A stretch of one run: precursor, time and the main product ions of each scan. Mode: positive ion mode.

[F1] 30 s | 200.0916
major (>30%): 72.081 74.097 84.081 100.076 122.060 136.076 140.071 154.086 182.081 200.090 | moderate (5-30%): 81.034 83.049 128.107 181.097

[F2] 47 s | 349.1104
major (>30%): 349.110 | moderate (5-30%): 70.065 84.081 98.096 105.893 112.967 165.833

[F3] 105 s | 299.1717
major (>30%): 299.172 | moderate (5-30%): 143.887 199.086 206.008 242.140 | minor (<5%): 67.061

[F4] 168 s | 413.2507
major (>30%): 413.252 | moderate (5-30%): 70.066 84.081 | minor (<5%): 67.054 176.841

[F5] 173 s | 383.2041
major (>30%): 383.205 | moderate (5-30%): 70.066 84.081 271.008 | minor (<5%): 66.930

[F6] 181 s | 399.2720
major (>30%): 399.273 | minor (<5%): 70.065 84.081 130.086 212.855 231.744 381.187

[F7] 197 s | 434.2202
major (>30%): 271.205 299.200 | moderate (5-30%): 70.066 138.029 229.196 253.196 255.209 317.212 386.078 | minor (<5%): 58.914

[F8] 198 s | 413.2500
major (>30%): 413.251 | moderate (5-30%): 84.081 | minor (<5%): 70.066 110.986 144.102 331.189 343.912 395.241 395.291

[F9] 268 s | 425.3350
major (>30%): 425.338 | moderate (5-30%): 61.894 81.070 93.070 95.086 109.101 123.117 131.086 173.132 211.779 349.294

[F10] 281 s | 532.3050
major (>30%): 532.305 | minor (<5%): 66.955 139.131 180.101 213.166

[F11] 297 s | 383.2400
major (>30%): 383.241 | moderate (5-30%): 95.086 109.101 | minor (<5%): 69.070 72.081 147.118 295.345 361.755

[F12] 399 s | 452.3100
major (>30%): 280.300 298.310 | moderate (5-30%): 57.035 84.081 277.757 383.735 434.305 452.310

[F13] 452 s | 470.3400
major (>30%): 321.277 470.336 | moderate (5-30%): 155.011 369.277 370.282

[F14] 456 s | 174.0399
major (>30%): 118.967 132.081 133.930 151.941

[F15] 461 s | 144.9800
major (>30%): 121.966 | moderate (5-30%): 62.929 103.956 144.982

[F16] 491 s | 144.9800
major (>30%): 121.966 | moderate (5-30%): 62.930 103.956 144.982

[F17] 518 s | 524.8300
major (>30%): 184.889 252.876 320.864 | moderate (5-30%): 134.953 188.225 315.174 317.063 502.775

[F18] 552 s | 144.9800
major (>30%): 121.966 | moderate (5-30%): 62.929 103.956 144.982

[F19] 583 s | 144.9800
major (>30%): 121.966 | moderate (5-30%): 62.929 103.956 144.982

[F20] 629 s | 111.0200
major (>30%): 69.045 70.066 88.004 97.010

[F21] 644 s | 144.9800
major (>30%): 121.966 | moderate (5-30%): 62.929 103.956 144.982

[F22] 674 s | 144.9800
major (>30%): 121.966 | moderate (5-30%): 62.929 103.956 144.982

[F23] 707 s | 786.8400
major (>30%): 64.978 174.953 200.952 310.928 378.918 | moderate (5-30%): 90.977 158.964 226.951 242.941 | minor (<5%): 57.893 122.991 180.170 198.834 640.038

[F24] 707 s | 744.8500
major (>30%): 64.978 200.952 | moderate (5-30%): 90.977 336.927 | minor (<5%): 158.964 226.951 404.916

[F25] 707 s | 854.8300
major (>30%): 64.978 174.953 200.952 310.927 | moderate (5-30%): 90.977 158.965 226.953 242.941 378.915 | minor (<5%): 271.134 433.006 446.904 490.341 822.778

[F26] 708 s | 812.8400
major (>30%): 64.978 200.952 | moderate (5-30%): 90.977 158.964 226.952 336.927 404.915

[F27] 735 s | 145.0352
major (>30%): 121.966 122.019 | moderate (5-30%): 62.929 84.960 97.008 103.956 | minor (<5%): 102.970 104.009 126.956

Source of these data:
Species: Rattus norvegicus
MS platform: Q Exactive
Preparation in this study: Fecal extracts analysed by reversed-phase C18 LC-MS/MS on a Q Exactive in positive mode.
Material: feces
Treatment: prebiotic diet
Title: ONR Primary - Rat - fecal
Keywords: ONR, Stool, metabolomics, sleep, GNPS
